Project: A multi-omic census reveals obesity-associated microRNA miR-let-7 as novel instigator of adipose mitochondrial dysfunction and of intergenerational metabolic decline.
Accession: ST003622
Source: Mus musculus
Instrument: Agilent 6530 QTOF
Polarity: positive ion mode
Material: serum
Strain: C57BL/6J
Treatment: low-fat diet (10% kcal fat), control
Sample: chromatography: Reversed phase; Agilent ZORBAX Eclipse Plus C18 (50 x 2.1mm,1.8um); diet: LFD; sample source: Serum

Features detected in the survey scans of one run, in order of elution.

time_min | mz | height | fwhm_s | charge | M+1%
0.88 | 604.956 | 1.3e3 | 1 | - | -
0.88 | 505.861 | 1.2e3 | 1 | - | -
0.88 | 672.941 | 1.0e3 | 1 | - | -
0.88 | 395.039 | 1.3e3 | 2 | - | -
0.88 | 876.892 | 9.4e2 | 1 | - | -
0.88 | 122.924 | 7.8e2 | 2 | - | -
0.89 | 378.901 | 4.0e3 | 2 | - | -
0.89 | 1048.754 | 3.4e3 | 1 | - | -
0.89 | 310.912 | 3.3e3 | 2 | - | -
0.89 | 106.950 | 3.1e3 | 2 | - | -
0.89 | 514.875 | 2.3e3 | 1 | - | -
0.89 | 531.016 | 1.7e3 | 2 | - | -
0.89 | 599.001 | 1.4e3 | 2 | - | -
0.89 | 773.832 | 9.9e2 | 1 | - | -
0.89 | 981.765 | 9.2e2 | 1 | - | -
0.89 | 174.938 | 2.9e3 | 3 | - | -
0.89 | 694.834 | 1.7e3 | 1 | - | -
0.89 | 762.824 | 1.7e3 | 1 | - | -
0.89 | 254.900 | 1.2e3 | 1 | - | -
0.90 | 284.909 | 4.0e3 | 2 | - | -
0.90 | 490.872 | 2.3e3 | 1 | - | -
0.90 | 494.831 | 1.8e3 | 1 | - | -
0.90 | 358.851 | 1.6e3 | 1 | - | -
0.90 | 410.858 | 4.1e3 | 1 | - | -
0.90 | 274.881 | 3.7e3 | 3 | - | -
0.90 | 412.852 | 3.2e3 | 1 | - | -
0.90 | 344.867 | 2.9e3 | 2 | - | -
0.90 | 148.935 | 2.6e3 | 2 | - | -
0.90 | 276.878 | 2.5e3 | 3 | - | -
0.90 | 468.818 | 2.5e3 | 3 | - | -
0.90 | 538.800 | 2.3e3 | 1 | - | -
0.90 | 536.802 | 2.2e3 | 1 | - | -
0.90 | 470.813 | 1.8e3 | 1 | - | -
0.90 | 596.760 | 1.5e3 | 2 | - | -
0.90 | 598.758 | 8.9e2 | 3 | - | -
0.91 | 402.824 | 3.4e3 | 1 | - | -
0.91 | 332.841 | 2.2e3 | 3 | - | -
0.91 | 334.837 | 2.2e3 | 3 | - | -
0.91 | 528.770 | 2.1e3 | 2 | - | -
0.91 | 518.743 | 1.9e3 | 2 | - | -
0.91 | 460.783 | 1.8e3 | 2 | - | -
0.91 | 586.731 | 1.6e3 | 2 | - | -
0.91 | 644.687 | 1.4e3 | 2 | - | -
0.91 | 210.887 | 1.4e3 | 1 | - | -
0.91 | 404.826 | 1.4e3 | 2 | - | -
0.91 | 458.788 | 1.3e3 | 2 | - | -
0.91 | 516.746 | 1.2e3 | 2 | - | -
0.91 | 207.051 | 1.1e3 | 3 | - | -
0.91 | 462.781 | 1.0e3 | 2 | - | -
0.91 | 530.770 | 8.6e2 | 1 | - | -
0.91 | 350.814 | 7.9e2 | 2 | - | -
0.91 | 774.620 | 7.3e2 | 2 | - | -
0.91 | 392.796 | 2.7e3 | 3 | - | -
0.91 | 390.799 | 2.4e3 | 2 | - | -
0.91 | 382.768 | 1.7e3 | 3 | - | -
0.91 | 576.701 | 1.6e3 | 2 | - | -
0.91 | 448.754 | 1.4e3 | 3 | - | -
0.91 | 224.869 | 1.3e3 | 2 | - | -
0.91 | 442.721 | 1.3e3 | 2 | - | -
0.91 | 394.794 | 1.3e3 | 3 | - | -
0.91 | 384.763 | 1.2e3 | 3 | - | -
0.91 | 440.727 | 1.2e3 | 2 | - | -
0.91 | 762.599 | 1.2e3 | 2 | - | -
0.91 | 452.751 | 1.2e3 | 2 | - | -
0.91 | 520.733 | 1.0e3 | 2 | - | -
0.91 | 408.770 | 1.0e3 | 2 | - | -
0.91 | 506.713 | 9.5e2 | 2 | - | -
0.91 | 626.626 | 8.6e2 | 2 | - | -
0.91 | 282.827 | 7.4e2 | 3 | - | -
0.92 | 266.851 | 2.5e3 | 3 | - | -
0.92 | 112.896 | 1.3e3 | 11 | - | -
0.92 | 634.659 | 1.0e3 | 2 | - | -
0.92 | 268.846 | 9.9e2 | 2 | - | -
0.92 | 566.669 | 9.6e2 | 2 | - | -
0.92 | 636.652 | 9.0e2 | 2 | - | -
0.93 | 219.082 | 4.2e3 | 2 | - | -
0.93 | 211.141 | 3.3e3 | 2 | - | -
0.93 | 235.060 | 1.0e3 | 2 | - | -
0.93 | 189.162 | 1.5e3 | 2 | - | -
0.93 | 152.068 | 1.4e3 | 2 | - | -
0.93 | 508.712 | 1.4e3 | 2 | - | -
0.93 | 322.811 | 1.4e3 | 2 | - | -
0.93 | 692.616 | 7.1e2 | 2 | - | -
0.94 | 197.101 | 3.8e3 | 3 | - | -
0.94 | 113.021 | 3.5e3 | 2 | - | -
0.94 | 438.727 | 8.1e2 | 2 | - | -
0.94 | 943.978 | 7.9e2 | 3 | - | -
0.95 | 138.907 | 3.4e3 | 12 | - | -
0.95 | 225.036 | 3.3e3 | 4 | - | -
0.95 | 188.174 | 1.5e3 | 1 | - | -
0.95 | 169.986 | 3.7e3 | 4 | - | -
0.95 | 191.041 | 3.5e3 | 4 | - | -
0.95 | 372.738 | 3.1e3 | 4 | - | -
0.95 | 140.903 | 2.6e3 | 11 | - | -
0.95 | 432.694 | 2.5e3 | 4 | - | -
0.95 | 314.780 | 2.5e3 | 8 | - | -
0.95 | 430.698 | 2.5e3 | 2 | - | -
0.95 | 374.736 | 2.4e3 | 5 | - | -
0.95 | 98.919 | 2.2e3 | 12 | - | -
0.95 | 200.859 | 2.1e3 | 8 | - | -
0.95 | 265.112 | 2.1e3 | 4 | - | -
0.95 | 164.030 | 1.9e3 | 3 | - | -
0.95 | 88.077 | 1.8e3 | 2 | - | -
0.95 | 448.669 | 1.5e3 | 3 | - | -
0.95 | 844.594 | 1.5e3 | 2 | - | -
0.95 | 388.711 | 1.4e3 | 4 | - | -
0.95 | 510.817 | 1.4e3 | 6 | - | -
0.95 | 214.834 | 1.3e3 | 2 | - | -
0.95 | 546.616 | 1.3e3 | 2 | - | -
0.95 | 434.691 | 1.3e3 | 5 | - | -
0.95 | 446.670 | 1.3e3 | 4 | - | -
0.95 | 212.840 | 1.3e3 | 8 | - | -
0.95 | 492.649 | 1.2e3 | 3 | - | -
0.95 | 904.541 | 1.1e3 | 3 | - | -
0.95 | 668.719 | 1.1e3 | 5 | - | -
0.95 | 428.701 | 1.1e3 | 4 | - | -
0.95 | 606.574 | 1.1e3 | 3 | - | -
0.95 | 862.565 | 1.0e3 | 2 | - | -
0.95 | 780.453 | 9.8e2 | 2 | - | -
0.95 | 902.548 | 9.2e2 | 5 | - | -
0.95 | 270.798 | 9.1e2 | 3 | - | -
0.95 | 566.580 | 8.7e2 | 5 | - | -
0.95 | 672.711 | 8.7e2 | 2 | - | -
0.95 | 178.058 | 8.7e2 | 3 | - | -
0.95 | 784.439 | 8.5e2 | 5 | - | -
0.95 | 508.625 | 7.9e2 | 4 | - | -
0.95 | 784.636 | 7.8e2 | 1 | - | -
0.95 | 450.665 | 7.4e2 | 6 | - | -
0.95 | 343.864 | 7.4e2 | 2 | - | -
0.95 | 81.024 | 7.2e2 | 3 | - | -
0.96 | 148.004 | 3.7e3 | 3 | - | -
0.96 | 492.845 | 3.1e3 | 6 | - | -
0.96 | 221.028 | 2.8e3 | 3 | - | -
0.96 | 85.029 | 2.6e3 | 2 | - | -
0.96 | 220.035 | 2.6e3 | 2 | - | -
0.96 | 102.055 | 2.2e3 | 2 | - | -
0.96 | 186.073 | 2.1e3 | 4 | - | -
0.96 | 214.059 | 1.8e3 | 4 | - | -
0.96 | 380.926 | 1.6e3 | 3 | - | -
0.96 | 159.077 | 1.5e3 | 1 | - | -
0.96 | 488.655 | 1.4e3 | 3 | - | -
0.96 | 316.778 | 1.4e3 | 10 | - | -
0.96 | 846.588 | 1.3e3 | 2 | - | -
0.96 | 152.031 | 1.3e3 | 1 | - | -
0.96 | 74.061 | 1.3e3 | 2 | - | -
0.96 | 552.802 | 1.1e3 | 2 | - | -
0.96 | 610.754 | 1.1e3 | 4 | - | -
0.96 | 285.904 | 1.0e3 | 3 | - | -
0.96 | 860.565 | 1.0e3 | 3 | - | -
0.96 | 798.412 | 9.6e2 | 4 | - | -
0.96 | 612.758 | 9.5e2 | 3 | - | -
0.96 | 60.082 | 9.1e2 | 2 | - | -
0.96 | 554.799 | 8.6e2 | 6 | - | -
0.96 | 274.792 | 8.6e2 | 8 | - | -
0.96 | 842.592 | 8.4e2 | 4 | - | -
0.96 | 906.543 | 8.4e2 | 4 | - | -
0.96 | 105.194 | 8.2e2 | 2 | - | -
0.96 | 84.045 | 8.1e2 | 3 | - | -
0.96 | 622.544 | 7.7e2 | 3 | - | -
0.96 | 177.134 | 4.1e3 | 2 | - | -
0.96 | 254.824 | 3.2e3 | 9 | - | -
0.96 | 496.840 | 3.0e3 | 6 | - | -
0.96 | 127.039 | 3.0e3 | 1 | - | -
0.96 | 263.011 | 2.9e3 | 2 | - | -
0.96 | 258.819 | 2.5e3 | 9 | - | -
0.96 | 97.028 | 1.9e3 | 2 | - | -
0.96 | 292.198 | 1.7e3 | 4 | - | -
0.96 | 126.022 | 1.6e3 | 2 | - | -
0.96 | 69.035 | 1.0e3 | 2 | - | -
0.96 | 134.119 | 8.7e2 | 2 | - | -
0.96 | 508.824 | 7.0e2 | 2 | - | -
0.97 | 320.131 | 4.2e3 | 2 | - | -
0.97 | 312.782 | 1.4e3 | 10 | - | -
0.97 | 330.754 | 1.2e3 | 4 | - | -
0.97 | 564.590 | 8.1e2 | 2 | - | -
0.97 | 386.715 | 7.9e2 | 6 | - | -
0.97 | 512.812 | 7.4e2 | 5 | - | -
0.97 | 900.552 | 7.1e2 | 3 | - | -
0.97 | 137.069 | 2.0e3 | 3 | - | -
0.97 | 263.081 | 1.8e3 | 3 | - | -
0.97 | 158.041 | 1.2e3 | 4 | - | -
0.97 | 125.020 | 1.2e3 | 2 | - | -
0.97 | 506.627 | 1.1e3 | 3 | - | -
0.97 | 214.838 | 1.0e3 | 9 | - | -
0.97 | 167.072 | 8.7e2 | 3 | - | -
0.97 | 227.946 | 6.9e2 | 3 | - | -
0.98 | 200.069 | 2.9e3 | 3 | - | -
0.98 | 157.096 | 2.5e3 | 2 | - | -
0.98 | 498.835 | 1.1e3 | 8 | - | -
0.98 | 390.713 | 1.1e3 | 4 | - | -
0.98 | 125.023 | 1.1e3 | 3 | - | -
0.98 | 610.763 | 1.0e3 | 3 | - | -
0.98 | 728.669 | 8.8e2 | 3 | - | -
0.98 | 235.164 | 8.4e2 | 4 | - | -
0.98 | 428.095 | 7.4e2 | 4 | - | -
0.99 | 76.076 | 2.3e3 | 2 | - | -
0.99 | 316.111 | 1.6e3 | 2 | - | -
0.99 | 301.173 | 1.6e3 | 3 | - | -
0.99 | 253.127 | 1.4e3 | 2 | - | -
0.99 | 78.067 | 1.1e3 | 3 | - | -
0.99 | 152.025 | 2.0e3 | 2 | - | -
0.99 | 780.444 | 7.6e2 | 6 | - | -
1.00 | 427.095 | 3.2e3 | 3 | - | -
1.00 | 320.228 | 2.3e3 | 2 | - | -
1.00 | 191.150 | 1.5e3 | 2 | - | -
1.00 | 471.060 | 1.2e3 | 4 | - | -
1.00 | 231.147 | 1.0e3 | 3 | - | -
1.00 | 334.122 | 9.6e2 | 2 | - | -
1.00 | 131.082 | 9.5e2 | 2 | - | -
1.00 | 315.162 | 8.9e2 | 2 | - | -
1.00 | 239.159 | 8.9e2 | 2 | - | -
1.00 | 552.792 | 7.9e2 | 4 | - | -
1.00 | 107.968 | 7.9e2 | 5 | - | -
1.00 | 320.965 | 3.2e3 | 6 | - | -
1.00 | 176.041 | 2.9e3 | 2 | - | -
1.00 | 449.076 | 1.9e3 | 4 | - | -
1.00 | 103.040 | 1.4e3 | 7 | - | -
1.00 | 493.039 | 1.2e3 | 4 | - | -
1.00 | 515.022 | 1.1e3 | 4 | - | -
1.00 | 212.017 | 8.9e2 | 3 | - | -
1.00 | 554.789 | 8.1e2 | 3 | - | -
1.01 | 276.120 | 1.8e3 | 2 | - | -
1.01 | 197.005 | 1.4e3 | 3 | - | -
1.01 | 298.101 | 1.1e3 | 3 | - | -
1.01 | 357.251 | 9.9e2 | 5 | - | -
1.01 | 365.106 | 9.7e2 | 5 | - | -
1.01 | 127.043 | 8.2e2 | 6 | - | -
1.01 | 104.070 | 3.7e3 | 4 | - | -
1.01 | 138.053 | 3.0e3 | 3 | - | -
1.01 | 90.056 | 2.1e3 | 3 | - | -
1.01 | 258.822 | 1.7e3 | 3 | - | -
1.01 | 58.066 | 1.6e3 | 2 | - | -
1.01 | 160.038 | 9.4e2 | 2 | - | -
1.01 | 104.994 | 7.1e2 | 7 | - | -
1.02 | 70.066 | 3.6e3 | 3 | - | -
1.02 | 115.038 | 2.9e3 | 4 | - | -
1.02 | 380.922 | 1.2e3 | 3 | - | -
1.02 | 924.005 | 7.4e2 | 3 | - | -
1.02 | 365.101 | 7.2e2 | 4 | - | -
1.02 | 244.079 | 1.8e3 | 4 | - | -
1.02 | 388.715 | 1.1e3 | 2 | - | -
1.02 | 103.042 | 8.9e2 | 5 | - | -
1.03 | 206.042 | 1.6e3 | 3 | - | -
1.03 | 367.123 | 1.6e3 | 1 | - | -
1.03 | 173.043 | 1.1e3 | 3 | - | -
1.03 | 189.156 | 8.2e2 | 3 | - | -
1.03 | 207.143 | 7.7e2 | 5 | - | -
1.03 | 458.713 | 7.6e2 | 4 | - | -
1.04 | 273.048 | 3.5e3 | 3 | - | -
1.04 | 430.697 | 1.5e3 | 6 | - | -
1.04 | 145.053 | 1.3e3 | 4 | - | -
1.04 | 221.031 | 1.1e3 | 3 | - | -
1.04 | 159.112 | 9.4e2 | 3 | - | -
1.04 | 258.085 | 9.1e2 | 3 | - | -
1.04 | 520.856 | 8.5e2 | 8 | - | -
1.04 | 192.083 | 7.6e2 | 2 | - | -
1.04 | 454.718 | 7.2e2 | 3 | - | -
1.04 | 378.925 | 2.1e3 | 4 | - | -
1.04 | 272.795 | 1.1e3 | 10 | - | -
1.04 | 380.216 | 1.0e3 | 3 | - | -
1.04 | 287.117 | 9.9e2 | 2 | - | -
1.04 | 263.006 | 9.2e2 | 3 | - | -
1.05 | 366.224 | 3.8e3 | 2 | - | -
1.05 | 129.077 | 3.5e3 | 3 | - | -
1.05 | 180.897 | 1.5e3 | 14 | - | -
1.05 | 205.066 | 1.4e3 | 3 | - | -
1.05 | 367.133 | 1.2e3 | 3 | - | -
1.05 | 98.060 | 9.1e2 | 3 | - | -
1.05 | 380.930 | 9.1e2 | 4 | - | -
1.05 | 382.221 | 8.9e2 | 2 | - | -
1.05 | 518.856 | 8.7e2 | 7 | - | -
1.05 | 396.211 | 7.6e2 | 2 | - | -
1.05 | 578.816 | 7.5e2 | 4 | - | -
1.05 | 188.127 | 2.5e3 | 4 | - | -
1.05 | 344.983 | 1.5e3 | 11 | - | -
1.05 | 247.128 | 1.1e3 | 3 | - | -
1.05 | 398.754 | 1.1e3 | 3 | - | -
1.05 | 159.063 | 9.7e2 | 3 | - | -
1.05 | 572.629 | 7.3e2 | 3 | - | -
1.05 | 131.082 | 7.1e2 | 5 | - | -
1.06 | 191.048 | 1.8e3 | 4 | - | -
1.06 | 231.135 | 1.1e3 | 3 | - | -
1.06 | 150.995 | 8.2e2 | 3 | - | -
1.06 | 396.762 | 8.1e2 | 3 | - | -
1.06 | 146.080 | 7.6e2 | 3 | - | -
1.06 | 576.811 | 7.2e2 | 9 | - | -
1.06 | 574.628 | 6.9e2 | 4 | - | -
1.06 | 155.055 | 3.0e3 | 3 | - | -
1.06 | 222.880 | 2.7e3 | 8 | - | -
1.06 | 376.930 | 2.1e3 | 3 | - | -
1.06 | 280.840 | 1.8e3 | 6 | - | -
1.06 | 224.877 | 1.4e3 | 7 | - | -
1.06 | 338.796 | 1.2e3 | 6 | - | -
1.06 | 340.795 | 1.2e3 | 6 | - | -
1.06 | 231.138 | 1.1e3 | 3 | - | -
1.06 | 456.712 | 1.0e3 | 5 | - | -
1.06 | 98.095 | 9.0e2 | 4 | - | -
1.06 | 158.962 | 7.8e2 | 4 | - | -
1.07 | 225.035 | 3.1e3 | 11 | - | -
1.07 | 402.941 | 1.9e3 | 7 | - | -
1.07 | 194.114 | 8.2e2 | 5 | - | -
1.07 | 270.802 | 7.6e2 | 5 | - | -
1.07 | 165.092 | 1.1e3 | 6 | - | -
1.07 | 165.009 | 8.8e2 | 2 | - | -
1.07 | 456.718 | 8.6e2 | 5 | - | -
1.08 | 271.041 | 1.5e3 | 8 | - | -
1.08 | 282.836 | 1.5e3 | 4 | - | -
1.08 | 208.892 | 1.2e3 | 8 | - | -
1.08 | 120.097 | 1.0e3 | 5 | - | -
1.08 | 404.937 | 9.2e2 | 8 | - | -
1.08 | 161.024 | 8.8e2 | 3 | - | -
1.08 | 147.109 | 4.0e3 | 16 | - | -
1.08 | 150.112 | 3.3e3 | 3 | - | -
1.08 | 90.977 | 2.5e3 | 7 | - | -
1.08 | 120.987 | 2.3e3 | 3 | - | -
1.08 | 206.895 | 2.0e3 | 8 | - | -
1.08 | 259.095 | 2.0e3 | 3 | - | -
1.08 | 198.092 | 1.3e3 | 4 | - | -
1.08 | 134.116 | 8.8e2 | 4 | - | -
1.08 | 329.000 | 7.0e2 | 7 | - | -
1.09 | 119.015 | 1.6e3 | 3 | - | -
1.09 | 293.168 | 1.4e3 | 3 | - | -
1.09 | 121.167 | 1.1e3 | 3 | - | -
1.09 | 427.091 | 7.2e2 | 6 | - | -
1.10 | 449.993 | 3.2e3 | 3 | - | -
1.10 | 148.096 | 2.1e3 | 5 | - | -
1.10 | 180.894 | 1.4e3 | 3 | - | -
1.10 | 232.905 | 8.5e2 | 6 | - | -
1.10 | 230.992 | 7.7e2 | 2 | - | -
1.10 | 924.018 | 7.6e2 | 10 | - | -
1.10 | 226.951 | 7.5e2 | 4 | - | -
1.10 | 271.091 | 1.4e3 | 2 | - | -
1.10 | 533.966 | 1.1e3 | 3 | - | -
1.10 | 509.946 | 1.1e3 | 2 | - | -
1.10 | 572.090 | 9.8e2 | 3 | - | -
1.10 | 490.006 | 7.5e2 | 3 | - | -
1.10 | 113.023 | 7.5e2 | 9 | - | -
1.10 | 290.867 | 7.1e2 | 5 | - | -
1.11 | 156.042 | 1.9e3 | 4 | - | -
1.11 | 507.953 | 1.7e3 | 3 | - | -
1.11 | 158.964 | 1.4e3 | 6 | - | -
1.11 | 572.097 | 8.8e2 | 3 | - | -
1.11 | 395.080 | 7.7e2 | 1 | - | -
1.11 | 567.907 | 7.3e2 | 2 | - | -
1.11 | 212.102 | 2.3e3 | 5 | - | -
1.11 | 142.049 | 1.6e3 | 3 | - | -
1.11 | 130.119 | 1.2e3 | 3 | - | -
1.11 | 65.020 | 1.0e3 | 10 | - | -
1.11 | 451.992 | 9.3e2 | 3 | - | -
1.11 | 170.032 | 9.1e2 | 2 | - | -
1.11 | 306.857 | 8.3e2 | 4 | - | -
1.12 | 165.013 | 2.2e3 | 4 | - | -
1.12 | 162.986 | 1.6e3 | 2 | - | -
1.12 | 511.985 | 1.5e3 | 4 | - | -
1.12 | 88.076 | 1.2e3 | 4 | - | -
1.12 | 189.158 | 1.1e3 | 4 | - | -
1.12 | 141.958 | 8.3e2 | 5 | - | -
1.12 | 224.128 | 7.7e2 | 4 | - | -
1.12 | 349.074 | 2.3e3 | 3 | - | -
1.12 | 103.040 | 1.0e3 | 4 | - | -
1.12 | 257.077 | 9.4e2 | 3 | - | -
1.12 | 222.968 | 8.1e2 | 2 | - | -
1.12 | 125.986 | 7.3e2 | 4 | - | -
1.13 | 282.048 | 2.1e3 | 3 | 1 | 20
1.13 | 349.170 | 1.9e3 | 2 | - | -
1.13 | 197.054 | 1.1e3 | 3 | - | -
1.13 | 255.935 | 7.6e2 | 3 | - | -
1.13 | 487.176 | 2.2e3 | 2 | - | -
1.13 | 357.152 | 1.9e3 | 3 | - | -
1.13 | 247.165 | 1.6e3 | 3 | - | -
1.13 | 174.086 | 1.4e3 | 3 | - | -
1.13 | 127.038 | 8.3e2 | 9 | - | -
1.13 | 375.159 | 7.2e2 | 2 | - | -
1.14 | 277.103 | 1.0e3 | 3 | - | -
1.14 | 324.034 | 8.1e2 | 3 | - | -
1.15 | 136.061 | 3.5e3 | 2 | 1 | 17
1.15 | 192.033 | 3.4e3 | 4 | - | -
1.15 | 174.148 | 1.6e3 | 2 | - | -
1.15 | 342.906 | 1.4e3 | 4 | - | -
1.15 | 170.091 | 1.1e3 | 5 | - | -
1.15 | 141.066 | 4.3e3 | 2 | - | -
1.15 | 98.984 | 1.3e3 | 5 | - | -
1.15 | 261.011 | 8.6e2 | 3 | - | -
1.15 | 123.056 | 8.5e2 | 2 | - | -
1.15 | 336.906 | 7.5e2 | 2 | - | -
1.16 | 258.939 | 3.4e3 | 3 | - | -
1.16 | 298.945 | 2.4e3 | 4 | - | -
1.16 | 191.037 | 1.2e3 | 2 | - | -
1.16 | 152.054 | 1.1e3 | 6 | - | -
1.16 | 263.077 | 8.0e2 | 2 | - | -
1.16 | 397.035 | 7.2e2 | 4 | - | -
1.16 | 157.012 | 3.1e3 | 3 | - | -
1.16 | 215.017 | 2.7e3 | 4 | - | -
1.16 | 298.947 | 2.3e3 | 3 | - | -
1.16 | 375.054 | 1.6e3 | 4 | - | -
1.16 | 274.913 | 1.3e3 | 2 | - | -
1.16 | 248.114 | 1.2e3 | 2 | - | -
1.16 | 172.959 | 1.2e3 | 3 | - | -
1.16 | 323.006 | 1.2e3 | 3 | - | -
1.16 | 126.020 | 1.1e3 | 7 | - | -
